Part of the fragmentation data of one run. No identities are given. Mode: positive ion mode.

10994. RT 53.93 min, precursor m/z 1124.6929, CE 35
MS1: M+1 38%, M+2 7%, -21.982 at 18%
peak_mz:864.5312 h:26
peak_mz:899.4839 h:15
peak_mz:949.7338 h:15
peak_mz:994.7008 h:19
peak_mz:995.6160 h:73
peak_mz:1038.6543 h:29
peak_mz:1065.7739 h:256
peak_mz:1066.6516 h:999
peak_mz:1067.6230 h:37
peak_mz:1096.0812 h:16
peak_mz:1096.8179 h:26
peak_mz:1105.8389 h:41
peak_mz:1106.6394 h:260
peak_mz:1107.6761 h:12

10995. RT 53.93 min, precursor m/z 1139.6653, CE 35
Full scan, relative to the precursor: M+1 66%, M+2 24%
peak_mz:914.4508 h:11
peak_mz:1010.5240 h:38
peak_mz:1053.5796 h:31
peak_mz:1081.5138 h:999
peak_mz:1082.6260 h:32
peak_mz:1111.5465 h:28
peak_mz:1121.6014 h:359
peak_mz:1122.5432 h:15

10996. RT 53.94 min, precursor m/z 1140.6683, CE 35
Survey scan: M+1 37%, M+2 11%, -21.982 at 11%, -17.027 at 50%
peak_mz:880.5264 h:10
peak_mz:915.6091 h:14
peak_mz:1010.4644 h:12
peak_mz:1011.6157 h:45
peak_mz:1054.6316 h:27
peak_mz:1081.6541 h:373
peak_mz:1082.5674 h:999
peak_mz:1083.6298 h:14
peak_mz:1112.6859 h:27
peak_mz:1121.8053 h:164
peak_mz:1122.6105 h:356

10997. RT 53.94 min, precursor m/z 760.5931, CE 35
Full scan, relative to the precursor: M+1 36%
peak_mz:225.1990 h:238
peak_mz:281.9410 h:278
peak_mz:504.9549 h:260
peak_mz:547.2028 h:999
peak_mz:552.7820 h:392
peak_mz:561.6887 h:273
peak_mz:575.6059 h:261
peak_mz:686.8186 h:220
peak_mz:717.8676 h:246
peak_mz:724.5963 h:258
peak_mz:742.2512 h:350
peak_mz:743.1722 h:753
peak_mz:745.4619 h:328
peak_mz:751.1917 h:416

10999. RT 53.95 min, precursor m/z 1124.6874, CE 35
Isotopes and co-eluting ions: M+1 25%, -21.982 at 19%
peak_mz:864.3872 h:24
peak_mz:899.4475 h:10
peak_mz:949.5385 h:14
peak_mz:995.3927 h:91
peak_mz:1038.6343 h:38
peak_mz:1062.5710 h:23
peak_mz:1065.9824 h:232
peak_mz:1066.6045 h:999
peak_mz:1067.5828 h:46
peak_mz:1096.5614 h:51
peak_mz:1106.0029 h:27
peak_mz:1106.6869 h:301
peak_mz:1107.6724 h:17

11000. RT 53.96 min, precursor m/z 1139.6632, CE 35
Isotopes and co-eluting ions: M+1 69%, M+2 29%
peak_mz:914.4956 h:13
peak_mz:1010.4612 h:40
peak_mz:1053.5789 h:24
peak_mz:1081.5071 h:999
peak_mz:1082.5527 h:26
peak_mz:1111.5367 h:31
peak_mz:1121.6051 h:394
peak_mz:1122.5155 h:15

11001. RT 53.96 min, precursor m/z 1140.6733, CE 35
peak_mz:915.5802 h:16
peak_mz:1010.4673 h:25
peak_mz:1011.5300 h:37
peak_mz:1053.6394 h:22
peak_mz:1054.5847 h:30
peak_mz:1081.6417 h:603
peak_mz:1082.5688 h:999
peak_mz:1083.5023 h:20
peak_mz:1111.5487 h:24
peak_mz:1112.5337 h:28
peak_mz:1121.5804 h:225
peak_mz:1122.5835 h:418

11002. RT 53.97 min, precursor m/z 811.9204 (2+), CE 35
peak_mz:666.9870 h:92
peak_mz:680.3010 h:366
peak_mz:681.0578 h:350
peak_mz:722.7288 h:56
peak_mz:723.6138 h:139
peak_mz:736.6017 h:304
peak_mz:737.4613 h:999
peak_mz:788.9780 h:219
peak_mz:794.5361 h:101
peak_mz:1066.5747 h:61
peak_mz:1067.5054 h:57
peak_mz:1164.4993 h:68
peak_mz:1165.5505 h:100
peak_mz:1166.5479 h:177

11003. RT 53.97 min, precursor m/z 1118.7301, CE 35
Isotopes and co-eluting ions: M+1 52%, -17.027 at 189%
peak_mz:575.2404 h:210
peak_mz:636.5402 h:484
peak_mz:711.8846 h:664
peak_mz:722.3798 h:192
peak_mz:822.5320 h:182
peak_mz:834.6128 h:665
peak_mz:1003.3578 h:457
peak_mz:1008.9233 h:480
peak_mz:1017.9661 h:999
peak_mz:1056.9762 h:723
peak_mz:1072.5272 h:335
peak_mz:1081.3176 h:702
peak_mz:1098.3029 h:627
peak_mz:1099.9207 h:898

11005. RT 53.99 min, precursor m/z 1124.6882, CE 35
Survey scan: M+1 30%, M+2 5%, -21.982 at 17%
peak_mz:864.5599 h:20
peak_mz:899.4670 h:19
peak_mz:994.5354 h:18
peak_mz:995.5908 h:75
peak_mz:1038.4962 h:38
peak_mz:1062.7262 h:17
peak_mz:1065.7975 h:244
peak_mz:1066.6453 h:999
peak_mz:1067.6213 h:26
peak_mz:1096.5422 h:40
peak_mz:1106.0142 h:75
peak_mz:1106.6534 h:205

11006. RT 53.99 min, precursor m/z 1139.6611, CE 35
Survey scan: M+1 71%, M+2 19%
peak_mz:879.4207 h:13
peak_mz:914.5966 h:10
peak_mz:1010.4961 h:46
peak_mz:1053.5686 h:33
peak_mz:1081.5668 h:999
peak_mz:1082.5952 h:38
peak_mz:1111.5442 h:26
peak_mz:1121.5385 h:364
peak_mz:1122.5957 h:20

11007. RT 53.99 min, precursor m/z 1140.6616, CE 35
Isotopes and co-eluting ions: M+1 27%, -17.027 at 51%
peak_mz:880.3882 h:13
peak_mz:914.5160 h:11
peak_mz:915.5172 h:13
peak_mz:1010.6704 h:18
peak_mz:1011.6782 h:33
peak_mz:1053.5078 h:11
peak_mz:1054.6578 h:30
peak_mz:1081.5427 h:351
peak_mz:1082.5681 h:999
peak_mz:1083.5239 h:21
peak_mz:1112.5559 h:37
peak_mz:1121.7631 h:141
peak_mz:1122.6157 h:379

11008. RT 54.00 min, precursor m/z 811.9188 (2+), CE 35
peak_mz:666.8163 h:72
peak_mz:680.2294 h:187
peak_mz:680.9384 h:410
peak_mz:723.4791 h:115
peak_mz:736.6584 h:316
peak_mz:737.4219 h:999
peak_mz:788.9307 h:221
peak_mz:794.1259 h:134
peak_mz:802.6358 h:47
peak_mz:1067.4851 h:48
peak_mz:1164.7290 h:53
peak_mz:1165.5952 h:111
peak_mz:1166.5762 h:130
peak_mz:1222.5657 h:47

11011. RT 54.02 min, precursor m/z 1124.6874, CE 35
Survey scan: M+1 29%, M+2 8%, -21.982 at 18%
peak_mz:863.5492 h:15
peak_mz:864.4982 h:21
peak_mz:899.6572 h:14
peak_mz:994.4763 h:26
peak_mz:995.5173 h:77
peak_mz:1037.7275 h:13
peak_mz:1038.6576 h:32
peak_mz:1065.7515 h:386
peak_mz:1066.6362 h:999
peak_mz:1067.5957 h:37
peak_mz:1096.5823 h:45
peak_mz:1105.7722 h:74
peak_mz:1106.6478 h:272
peak_mz:1107.5654 h:13

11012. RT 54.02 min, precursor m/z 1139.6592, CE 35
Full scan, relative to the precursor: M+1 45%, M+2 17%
peak_mz:914.4598 h:12
peak_mz:1010.4661 h:47
peak_mz:1053.5756 h:25
peak_mz:1081.4792 h:999
peak_mz:1082.5433 h:48
peak_mz:1111.5897 h:31
peak_mz:1121.5662 h:341
peak_mz:1122.5892 h:16

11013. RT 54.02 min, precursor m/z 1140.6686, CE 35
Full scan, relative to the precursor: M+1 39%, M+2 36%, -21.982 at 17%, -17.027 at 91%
peak_mz:915.4567 h:11
peak_mz:1010.4543 h:12
peak_mz:1011.6311 h:41
peak_mz:1054.5161 h:28
peak_mz:1081.4966 h:226
peak_mz:1082.5542 h:999
peak_mz:1083.5979 h:24
peak_mz:1112.6228 h:29
peak_mz:1121.7761 h:113
peak_mz:1122.6040 h:337
peak_mz:1123.6034 h:12

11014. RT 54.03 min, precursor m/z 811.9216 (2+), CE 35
peak_mz:666.1298 h:97
peak_mz:666.8508 h:103
peak_mz:679.9613 h:144
peak_mz:680.7136 h:619
peak_mz:681.5058 h:140
peak_mz:723.4918 h:189
peak_mz:736.9102 h:691
peak_mz:737.5532 h:999
peak_mz:788.8081 h:204
peak_mz:793.7854 h:81
peak_mz:794.5190 h:107
peak_mz:1066.5164 h:85
peak_mz:1165.4761 h:169
peak_mz:1166.4856 h:173

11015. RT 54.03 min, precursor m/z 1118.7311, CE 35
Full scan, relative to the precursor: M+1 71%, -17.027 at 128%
peak_mz:527.1442 h:929
peak_mz:665.5306 h:498
peak_mz:679.5609 h:976
peak_mz:681.2544 h:226
peak_mz:703.4376 h:999
peak_mz:824.4810 h:296
peak_mz:885.7711 h:412
peak_mz:898.3441 h:947
peak_mz:1091.8063 h:722
peak_mz:1100.6044 h:175

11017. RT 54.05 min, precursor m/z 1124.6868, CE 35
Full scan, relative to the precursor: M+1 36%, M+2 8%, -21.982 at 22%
peak_mz:864.6415 h:15
peak_mz:899.5316 h:19
peak_mz:949.6611 h:12
peak_mz:977.5513 h:10
peak_mz:994.5256 h:17
peak_mz:995.5614 h:64
peak_mz:1038.6250 h:44
peak_mz:1062.7245 h:20
peak_mz:1065.7275 h:165
peak_mz:1066.6158 h:999
peak_mz:1067.4749 h:35
peak_mz:1096.5162 h:49
peak_mz:1106.4863 h:283
peak_mz:1107.6270 h:11

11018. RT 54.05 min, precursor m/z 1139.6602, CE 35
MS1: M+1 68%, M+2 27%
peak_mz:914.5864 h:16
peak_mz:1010.4866 h:43
peak_mz:1053.6215 h:28
peak_mz:1081.5673 h:999
peak_mz:1082.5503 h:38
peak_mz:1111.6515 h:29
peak_mz:1121.5385 h:401
peak_mz:1122.6196 h:14

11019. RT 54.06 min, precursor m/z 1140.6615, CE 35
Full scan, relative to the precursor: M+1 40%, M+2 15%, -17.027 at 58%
peak_mz:915.4712 h:11
peak_mz:1010.4747 h:25
peak_mz:1011.4705 h:44
peak_mz:1038.6191 h:12
peak_mz:1053.7246 h:18
peak_mz:1054.5659 h:28
peak_mz:1081.5889 h:623
peak_mz:1082.6062 h:999
peak_mz:1083.5830 h:25
peak_mz:1111.5875 h:15
peak_mz:1112.5068 h:40
peak_mz:1121.5878 h:189
peak_mz:1122.5751 h:437
peak_mz:1123.5879 h:12

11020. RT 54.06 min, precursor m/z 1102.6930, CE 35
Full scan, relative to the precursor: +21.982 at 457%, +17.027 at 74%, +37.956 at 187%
peak_mz:485.2371 h:153
peak_mz:486.3036 h:148
peak_mz:487.2365 h:101
peak_mz:505.3638 h:69
peak_mz:514.1487 h:69
peak_mz:647.3088 h:189
peak_mz:648.3051 h:354
peak_mz:665.2246 h:554
peak_mz:666.3604 h:999
peak_mz:892.4558 h:96
peak_mz:893.1727 h:67
peak_mz:1043.7534 h:78
peak_mz:1044.4667 h:205
peak_mz:1084.4768 h:545

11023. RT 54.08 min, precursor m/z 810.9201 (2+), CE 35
peak_mz:666.0380 h:145
peak_mz:679.7938 h:332
peak_mz:680.4317 h:248
peak_mz:722.6459 h:139
peak_mz:736.5547 h:999
peak_mz:737.3884 h:114
peak_mz:787.8480 h:97
peak_mz:788.6122 h:124
peak_mz:793.2335 h:113
peak_mz:1065.3864 h:54
peak_mz:1164.5419 h:172
peak_mz:1165.5699 h:101
peak_mz:1221.4868 h:61
peak_mz:1222.6521 h:56

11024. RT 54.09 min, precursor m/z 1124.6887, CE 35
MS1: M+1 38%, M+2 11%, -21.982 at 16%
peak_mz:864.5699 h:17
peak_mz:899.5022 h:11
peak_mz:949.6091 h:11
peak_mz:994.6322 h:14
peak_mz:995.5126 h:61
peak_mz:1038.6146 h:32
peak_mz:1062.6764 h:14
peak_mz:1066.4673 h:999
peak_mz:1067.6259 h:27
peak_mz:1096.6057 h:33
peak_mz:1106.5830 h:255

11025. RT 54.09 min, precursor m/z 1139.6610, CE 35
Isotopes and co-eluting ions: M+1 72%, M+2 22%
peak_mz:914.4504 h:12
peak_mz:1010.4688 h:44
peak_mz:1053.5875 h:33
peak_mz:1081.5713 h:999
peak_mz:1082.6281 h:28
peak_mz:1111.5679 h:30
peak_mz:1121.5881 h:379

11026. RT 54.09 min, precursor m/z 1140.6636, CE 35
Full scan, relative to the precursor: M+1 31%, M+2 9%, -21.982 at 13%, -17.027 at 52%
peak_mz:915.6714 h:10
peak_mz:1010.7100 h:12
peak_mz:1011.5294 h:46
peak_mz:1054.0798 h:16
peak_mz:1054.7644 h:30
peak_mz:1081.6858 h:237
peak_mz:1082.5836 h:999
peak_mz:1083.4342 h:41
peak_mz:1112.5685 h:22
peak_mz:1121.7942 h:79
peak_mz:1122.5872 h:400
peak_mz:1123.5425 h:12

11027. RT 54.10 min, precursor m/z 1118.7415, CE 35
peak_mz:615.6891 h:271
peak_mz:622.0805 h:185
peak_mz:718.6351 h:574
peak_mz:960.1156 h:275
peak_mz:1060.7795 h:520
peak_mz:1086.4299 h:999
peak_mz:1091.6479 h:168

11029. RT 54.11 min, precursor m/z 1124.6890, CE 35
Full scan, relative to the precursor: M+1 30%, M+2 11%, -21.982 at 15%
peak_mz:863.5223 h:14
peak_mz:864.5598 h:23
peak_mz:899.5337 h:13
peak_mz:994.5571 h:38
peak_mz:995.5095 h:75
peak_mz:1037.6062 h:20
peak_mz:1038.5659 h:35
peak_mz:1062.7091 h:13
peak_mz:1065.6354 h:443
peak_mz:1066.6162 h:999
peak_mz:1067.5726 h:27
peak_mz:1096.6218 h:34
peak_mz:1105.7234 h:114
peak_mz:1106.6484 h:241

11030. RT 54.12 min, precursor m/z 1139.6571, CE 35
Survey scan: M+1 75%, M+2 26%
peak_mz:914.5458 h:14
peak_mz:1010.5261 h:30
peak_mz:1053.6320 h:31
peak_mz:1081.5017 h:999
peak_mz:1082.5901 h:31
peak_mz:1111.6219 h:26
peak_mz:1121.5502 h:373
peak_mz:1122.6630 h:14

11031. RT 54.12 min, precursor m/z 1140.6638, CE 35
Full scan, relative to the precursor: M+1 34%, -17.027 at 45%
peak_mz:915.4160 h:14
peak_mz:1010.7046 h:16
peak_mz:1011.5664 h:40
peak_mz:1053.6047 h:10
peak_mz:1054.5685 h:30
peak_mz:1081.7021 h:303
peak_mz:1082.5831 h:999
peak_mz:1083.5410 h:23
peak_mz:1112.6321 h:33
peak_mz:1121.7435 h:79
peak_mz:1122.6135 h:443
peak_mz:1123.5200 h:12

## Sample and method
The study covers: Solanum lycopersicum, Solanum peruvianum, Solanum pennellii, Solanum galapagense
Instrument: LTQ-FT (Thermo Fisher Scientific)
Sample: cultivar: Micro-Tom; organism: Solanum lycopersicum; tissue: fruit
Data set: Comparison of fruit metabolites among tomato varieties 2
